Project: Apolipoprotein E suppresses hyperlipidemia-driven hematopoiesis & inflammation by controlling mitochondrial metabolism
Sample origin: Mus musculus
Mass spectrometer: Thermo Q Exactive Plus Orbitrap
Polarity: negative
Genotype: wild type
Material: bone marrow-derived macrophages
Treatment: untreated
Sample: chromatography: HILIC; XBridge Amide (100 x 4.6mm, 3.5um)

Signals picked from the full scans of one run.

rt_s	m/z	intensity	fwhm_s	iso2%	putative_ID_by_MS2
389	89.0248	4.7e6	94	-
389	171.0666	3.9e6	34	-
389	160.9358	2.3e6	20	-
391	94.9810	1.7e6	26	-
394	233.0456	3.1e6	15	-
394	232.0492	2.1e6	14	-
394	257.1399	1.6e6	22	-
396	105.0173	1.1e7	17	-
396	219.0279	1.1e7	14	-
396	262.0385	9.0e6	14	-
396	263.0348	6.2e6	14	-
396	129.0560	4.9e6	43	-
396	166.0183	2.9e6	10	5
396	306.0457	1.6e6	12	-
398	218.0315	1.3e7	14	-
398	87.0091	7.6e6	13	-
398	121.0315	6.3e6	14	1
398	217.0351	5.7e6	12	-
398	261.0421	5.3e6	12	-
398	104.0209	5.3e6	17	-
398	138.9878	2.0e6	24	-
398	131.0138	1.6e6	14	-
398	165.0386	1.5e6	19	-
399	165.8376	7.7e6	17	-
399	163.8406	7.6e6	20	-
399	167.8347	2.2e6	19	-
399	120.0352	1.5e6	25	-
403	164.8394	8.7e6	7	-
403	162.8428	6.7e6	8	-
403	166.8357	3.8e6	7	-
404	134.8949	1.1e7	5	-
404	137.0359	5.6e6	7	-
404	178.0513	3.5e6	7	-
404	136.8920	3.3e6	5	-
404	140.9942	2.9e6	10	30
408	92.9281	2.3e6	38	-
408	94.9252	1.5e6	19	-
410	174.9646	3.7e6	15	33
410	60.0172	3.2e6	14	-
410	108.9021	2.1e6	15	-
410	110.8992	1.5e6	35	-
413	157.0370	1.7e6	21	-
415	94.9907	1.9e6	5	-
416	61.9883	8.8e6	10	-
432	94.9907	2.4e6	33	-
432	70.9462	2.4e6	17	-
434	72.9433	1.8e6	18	-
436	61.9883	9.4e6	28	-
439	89.0248	6.7e6	35	-
448	61.9883	1.3e7	14	-
448	70.9462	4.7e6	7	-
448	72.9433	3.9e6	14	-
449	117.0195	5.1e6	14	-	C4H5O4-
451	61.9883	1.3e7	5	-
456	72.9433	5.5e6	10	-
460	89.0248	1.7e7	7	-
460	61.9883	1.7e7	7	-
463	70.9463	7.1e6	9	-
466	70.9462	8.2e6	15	-
471	89.0248	3.2e7	14	-
471	72.9433	6.6e6	20	-
473	134.8655	4.1e6	45	-
473	94.9906	3.6e6	12	-
475	132.0127	4.1e6	8	-
477	218.1036	4.9e7	7	-
477	128.0355	3.6e7	52	1	C5H6NO3-
477	159.0665	3.3e7	7	-
477	254.0804	2.1e7	7	30
477	61.9883	1.8e7	22	-
477	173.0822	1.4e7	7	-
477	307.1126	5.3e6	13	4
477	132.8681	4.9e6	44	-
477	145.0509	4.6e6	8	-	C6H9O4-
477	208.9349	3.0e6	16	-
477	75.0090	2.7e6	20	-
477	316.1214	2.6e6	5	-
477	243.0876	2.5e6	7	-
477	223.0613	2.1e6	5	-
477	235.0452	2.0e6	7	-
477	215.0929	1.6e6	7	-
477	164.0123	1.5e6	39	-
477	147.0665	1.5e6	8	-
477	157.0509	1.4e6	40	-
477	270.9756	1.4e6	7	-
478	187.0422	2.1e8	8	4
478	186.0459	5.6e7	8	23
478	134.8949	2.5e7	25	-
478	221.0125	2.0e7	7	4
478	117.0195	1.0e7	50	-	C4H5O4-
478	121.0297	1.0e7	7	-
478	293.0338	8.5e6	7	-
478	136.8919	7.8e6	18	-
478	130.0511	5.1e6	8	-
478	115.0209	3.5e6	8	-
478	94.9252	3.4e6	23	-
478	130.9574	2.7e6	8	-
478	135.8950	2.4e6	26	-
478	298.9901	2.4e6	7	-
478	89.0217	2.3e6	10	-
478	89.0273	1.9e6	10	-
478	131.0352	1.9e6	47	-
478	158.0825	1.8e6	27	-
478	88.8514	1.7e6	8	-
478	351.1028	1.5e6	10	-
478	132.9004	1.5e6	7	-
478	162.8427	1.5e6	10	-
480	89.0248	3.3e8	10	1
480	125.0013	2.9e7	8	33
480	92.9281	5.9e6	23	-
480	184.0731	1.9e6	8	-
481	89.0277	2.2e6	8	-
481	88.8505	1.5e6	7	-
483	165.0196	7.6e7	12	1
483	121.0297	1.5e7	7	-
483	80.9752	4.0e6	12	-
483	163.8406	2.9e6	15	-
483	165.8375	2.7e6	15	-
483	133.0506	2.6e6	13	-
483	225.9996	2.5e6	12	-
483	82.9723	1.4e6	12	-
485	160.0618	1.7e7	8	-
485	61.9883	1.2e7	15	-
485	160.8423	3.8e6	15	-
485	162.8394	3.6e6	16	-
485	258.0751	1.8e6	8	-
485	256.0597	1.7e6	16	38
485	132.9545	1.5e6	30	-
485	146.0461	1.4e6	17	-
486	119.0351	1.3e7	41	-
486	94.9906	5.0e6	17	39
486	130.9575	4.0e6	20	-
486	195.8111	3.9e6	21	-
486	173.0045	3.3e6	20	34
486	116.0355	3.0e6	45	-
486	187.0380	2.8e6	12	-
486	153.8688	2.3e6	15	-
486	144.0668	2.0e6	15	-	C6H10NO3-
486	201.1135	1.8e6	10	-
486	155.8659	1.4e6	17	-
488	197.8082	5.9e6	15	44
488	137.0358	5.4e6	10	-
488	215.1290	2.5e6	15	-
488	277.0074	1.9e6	25	61
488	175.0615	1.6e6	15	-	C7H11O5-
488	142.0511	1.5e6	50	-
488	241.0307	1.4e6	30	34
490	148.0440	4.6e6	15	4
490	193.0509	2.4e6	7	-
490	149.0610	1.6e6	7	-
491	75.0090	5.5e6	15	-
495	94.9906	4.3e6	10	-
495	129.0559	1.9e6	51	-
496	215.0331	8.1e7	17	33
496	61.9883	8.0e6	18	-
496	87.0091	3.4e6	50	-
501	75.0090	1.0e7	10	1
501	155.0020	3.4e6	38	-
501	92.9281	2.1e6	8	-
503	180.0669	8.9e6	18	-	Tyrosine, C9H11NO3 [M-H]-
503	116.9726	3.3e6	26	-
505	89.0248	7.2e7	13	-
505	255.0724	4.1e6	5	-
505	269.0880	2.8e6	5	-
506	116.0719	4.4e7	23	-	C5H10NO2-
506	179.0564	2.0e7	8	1
506	296.1355	1.0e7	7	-
506	161.0458	2.4e6	17	-
506	71.0140	1.8e6	8	-
506	113.0246	1.5e6	12	-
506	143.0351	1.5e6	20	-
508	141.0172	1.0e7	31	-
510	190.0045	2.8e6	15	30
510	278.0439	1.7e6	12	7
511	108.9021	2.6e7	18	-
511	110.8992	2.1e7	18	-
511	214.0490	7.4e6	13	6
511	187.0017	3.4e6	17	-
511	112.8961	3.0e6	10	-
511	162.9572	2.4e6	18	33
511	304.8564	1.6e6	13	-
511	306.8537	1.6e6	13	-
513	230.9236	3.4e6	15	41
515	132.9466	5.7e7	17	41
515	328.9010	6.1e6	15	52
515	426.8784	2.5e6	13	59
515	156.9964	1.4e6	18	-
516	156.9911	2.2e8	17	8
516	352.9456	1.4e7	13	19
516	254.9682	1.4e7	15	15
516	450.9227	5.4e6	13	28
516	60.0171	2.4e6	28	-
516	142.9754	2.2e6	17	-
516	548.8990	1.8e6	13	39
518	156.9978	1.8e6	15	-
519	221.9847	1.4e7	10	6
519	197.9402	9.9e6	10	36
519	417.9393	2.1e6	8	27
519	319.9620	2.1e6	8	17
521	124.0075	1.5e8	20	4	C2H7NO3S [M-H]-
521	130.0875	9.3e6	48	-	C6H12NO2-
521	286.9782	2.6e6	8	-
521	265.0751	1.8e6	23	-
523	336.9716	3.4e6	7	13
523	301.0520	1.6e6	23	-
524	320.9976	9.6e6	5	-
524	181.9663	9.0e6	8	-
524	238.9942	5.6e6	7	-
524	296.9530	3.1e6	5	-
524	378.9565	2.2e6	5	-
524	303.9879	1.4e6	5	-
526	116.9726	8.8e7	18	34
526	92.9281	1.4e7	8	-
526	94.9252	9.2e6	8	-
526	403.0010	6.1e6	7	-
526	288.0139	5.6e6	15	-
526	171.0278	4.9e6	11	-
526	485.0037	4.3e6	7	7
526	141.0101	4.0e6	21	-
526	567.0082	3.1e6	5	-
526	183.9633	2.6e6	10	-
526	649.0123	2.2e6	5	-
526	217.0487	1.8e6	18	-
526	146.9832	1.8e6	7	-
526	345.9728	1.4e6	7	-
528	280.9790	2.5e7	21	28
528	198.9758	1.4e7	18	29
528	370.0175	5.4e6	13	-
528	127.0014	5.0e6	34	-
528	452.0205	3.8e6	13	-
528	338.9380	3.0e6	8	-
528	256.9345	2.7e6	7	-
528	340.9349	1.8e6	10	-
528	420.9412	1.8e6	8	-
528	258.9315	1.7e6	8	-
528	140.9709	1.7e6	18	-
528	141.0618	1.6e6	8	-
528	502.9439	1.6e6	8	-
529	362.9824	2.3e7	21	29
529	444.9856	1.5e7	21	29
529	526.9881	9.1e6	21	31
529	608.9924	6.0e6	21	36
529	690.9992	3.5e6	21	-
529	534.0230	2.6e6	13	-
529	291.0077	1.7e6	33	-
529	185.9942	1.6e6	13	-
531	206.0107	2.2e7	15	5
531	616.0296	2.5e6	15	-
533	210.0387	1.1e7	10	-
533	292.0418	2.6e6	10	-
533	374.0454	2.4e6	10	-
534	141.1914	2.7e6	10	-
534	140.6700	2.2e6	20	-
534	456.0484	2.0e6	10	-
534	538.0512	1.5e6	10	-
534	308.0991	1.4e6	10	-
536	181.0721	2.2e7	18	-	C6H14O6 [M-H]-
537	140.9568	1.7e6	8	-
539	141.0113	5.7e6	28	-
539	101.0244	1.8e6	8	-
539	141.1928	1.6e6	11	-
541	141.3636	2.5e6	11	-
544	321.0809	6.8e6	20	-
544	215.0331	6.5e6	18	30
544	141.0784	1.6e6	20	-
546	179.0564	3.8e7	21	1
546	89.0249	1.3e7	10	-	C3H5O3-
546	113.0246	3.5e6	21	-
546	101.0244	2.9e6	15	-
547	239.0775	1.3e7	21	2	C8H15O8-
547	71.0140	2.3e6	20	-
547	143.0349	2.2e6	21	-
549	141.0615	2.0e6	26	-
551	141.0229	5.7e6	161	-
551	161.0457	5.0e6	21	-
552	141.1912	3.0e6	18	-
554	60.0171	3.4e6	36	-
554	140.9729	2.1e6	11	-
555	140.8418	3.7e6	11	-
557	135.0303	1.4e6	10	-
559	141.1916	5.3e6	10	-
560	89.0248	6.2e6	49	-	C3H5O3-
560	756.0469	2.9e6	60	-
562	305.0236	2.0e8	156	-
562	387.0270	1.7e8	155	-
562	469.0301	1.1e8	153	3
562	551.0323	7.1e7	152	4
562	633.0388	4.1e7	96	-
562	797.0477	9.3e6	94	-
562	716.0467	5.2e6	93	-
562	140.6708	3.3e6	42	-
562	61.2283	2.7e6	37	-
562	140.9583	1.6e6	10	-
562	70.3402	1.5e6	33	-
562	141.0785	1.4e6	18	-
564	838.0517	2.5e6	55	-
564	140.9716	2.1e6	18	-
567	715.0433	2.5e7	94	-
567	388.0303	1.8e7	155	-
567	879.0524	3.7e6	91	-
567	635.0439	2.2e6	93	-
567	70.3402	1.5e6	8	-
568	307.0279	3.7e6	156	-
568	141.0260	2.2e6	44	-
573	141.3634	2.5e6	23	-
573	141.0634	1.9e6	10	-
573	124.0017	1.5e6	145	-
575	140.9568	2.0e6	47	-
577	60.0175	2.8e6	7	-
577	717.0483	1.5e6	93	-
578	225.0243	2.3e6	156	-
578	567.0083	2.2e6	55	-
578	140.9712	2.0e6	11	-
578	141.0612	1.8e6	11	-
580	141.0171	8.1e8	78	-
580	223.0203	1.8e8	158	-
580	649.0125	1.9e6	46	-
581	140.6697	2.6e6	18	-
585	190.0158	1.9e6	18	-
585	140.9977	1.4e6	33	-
586	485.0038	2.8e6	52	-
586	403.0009	2.8e6	55	-
586	140.9725	2.1e6	21	-
588	170.0438	1.6e7	18	-
588	88.0407	9.0e6	10	-
588	286.0606	6.2e6	10	-
588	334.0502	4.0e6	16	-
588	416.0536	3.4e6	16	-
588	498.0562	2.6e6	20	-
588	320.9976	2.6e6	54	-
588	580.0608	2.1e6	18	-
588	662.0649	1.5e6	16	-
590	116.9726	1.2e7	10	-
590	252.0468	2.9e6	18	-
593	141.0630	2.0e6	16	-
593	141.0779	1.8e6	11	-
594	364.0610	1.9e6	15	-
594	446.0641	1.7e6	13	-
596	200.0544	1.4e7	13	-
596	118.0511	7.4e6	13	-
598	141.0217	4.7e6	64	-
598	282.0575	2.4e6	13	-
599	140.6710	3.2e6	33	-
599	127.0014	2.3e6	23	-
599	140.9573	1.9e6	33	-
601	140.9709	2.0e6	10	-
603	141.0762	1.8e6	7	-
604	116.9726	1.2e7	11	-
604	119.0351	6.9e6	44	-
604	60.0171	3.8e6	52	-
604	141.0618	2.1e6	29	-
606	141.0171	8.0e8	85	-
608	224.0236	1.2e7	156	-
609	141.0115	6.5e6	55	-
609	308.0992	2.6e6	11	-
611	141.1905	2.4e6	11	-
612	116.9726	9.8e6	7	-
614	119.0351	6.8e6	11	-
614	140.6704	3.1e6	8	-
614	140.9725	2.1e6	15	-
614	141.0763	1.8e6	15	-
616	141.3634	2.8e6	23	-
617	116.9726	9.9e6	11	-
617	156.0281	3.6e6	13	-
619	140.8446	1.9e6	11	-
621	141.1916	4.7e6	18	-
625	398.1206	2.0e6	15	-
625	128.0355	1.7e6	18	-
627	227.0652	3.3e7	16	1
627	309.0685	1.0e7	15	-
627	391.0718	8.8e6	16	3
627	473.0748	6.1e6	16	4
627	555.0793	4.0e6	16	6
627	637.0835	3.4e6	16	7
627	127.0515	3.0e6	16	-
627	719.0883	2.1e6	16	-
627	127.0014	1.9e6	87	-
629	145.0620	3.4e7	16	1
629	119.0351	7.4e6	46	-
629	316.1173	4.5e6	15	-
629	141.3631	2.1e6	13	-
630	141.0628	2.1e6	36	-
630	480.1234	2.0e6	13	-
634	141.0243	4.3e6	51	-
635	154.0625	1.9e6	21	-	C6H8N3O2-
637	117.0195	1.1e7	10	-	C4H5O4-
637	221.0046	4.7e6	10	-
637	186.0386	4.5e6	16	-
637	199.0227	3.5e6	8	-
637	303.0079	2.5e6	10	-
637	385.0113	1.8e6	10	-
637	104.0354	1.6e6	16	-	C3H6NO3-
637	131.0351	1.4e6	10	-
640	140.6692	1.6e6	16	-
645	140.9570	1.9e6	46	-
647	140.8419	3.5e6	15	-
648	141.0122	5.7e6	54	-
648	140.9724	2.1e6	24	-
650	214.0489	6.7e6	15	-
650	296.0522	2.3e6	16	-
650	141.0777	2.0e6	52	-
